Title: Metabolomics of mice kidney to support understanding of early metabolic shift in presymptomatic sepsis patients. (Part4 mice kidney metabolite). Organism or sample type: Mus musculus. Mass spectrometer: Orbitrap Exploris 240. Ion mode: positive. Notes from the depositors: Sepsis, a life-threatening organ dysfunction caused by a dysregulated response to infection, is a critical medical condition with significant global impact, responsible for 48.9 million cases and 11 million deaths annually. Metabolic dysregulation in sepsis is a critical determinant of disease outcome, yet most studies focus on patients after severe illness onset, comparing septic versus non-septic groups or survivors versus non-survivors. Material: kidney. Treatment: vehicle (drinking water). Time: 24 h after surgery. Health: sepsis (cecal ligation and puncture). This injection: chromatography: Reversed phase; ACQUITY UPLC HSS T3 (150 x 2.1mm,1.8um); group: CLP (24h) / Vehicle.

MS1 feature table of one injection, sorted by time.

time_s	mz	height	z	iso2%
574	528.411	3.7e5	-	-
574	521.327	2.0e6	2	-
574	680.426	9.1e5	1	-
574	600.468	7.2e5	1	-
574	440.358	4.9e5	-	-
574	455.790	4.5e5	-	-
574	484.384	4.4e5	-	-
575	499.314	1.9e6	2	-
575	291.253	1.3e6	1	-
575	396.332	7.1e5	-	-
575	352.306	5.6e5	-	-
575	308.280	5.4e5	-	-
575	335.279	5.2e5	-	-
575	494.324	3.9e5	-	-
576	284.331	6.7e5	1	-
576	477.301	1.4e6	2	-
576	724.452	4.3e5	-	-
576	936.569	3.9e5	1	-
577	330.337	5.8e5	-	-
578	325.199	2.3e6	1	-
578	285.206	1.3e6	1	-
578	455.288	9.3e5	1	-
578	892.543	7.0e5	1	27
578	433.275	3.6e5	2	-
578	848.516	1.0e6	1	14
579	804.490	1.3e6	1	15
579	422.311	1.1e6	1	-
579	375.290	4.0e5	2	-
579	395.277	3.3e5	-	-
580	405.285	7.7e5	1	-
581	203.128	1.6e6	1	-
581	217.143	1.6e6	1	-
581	760.464	1.4e6	1	13
581	716.437	1.3e6	1	11
581	185.117	9.9e5	-	-
581	231.159	7.9e5	-	-
581	397.305	3.3e5	-	-
582	672.411	1.0e6	1	12
583	628.385	8.1e5	1	-
584	318.264	7.7e5	-	-
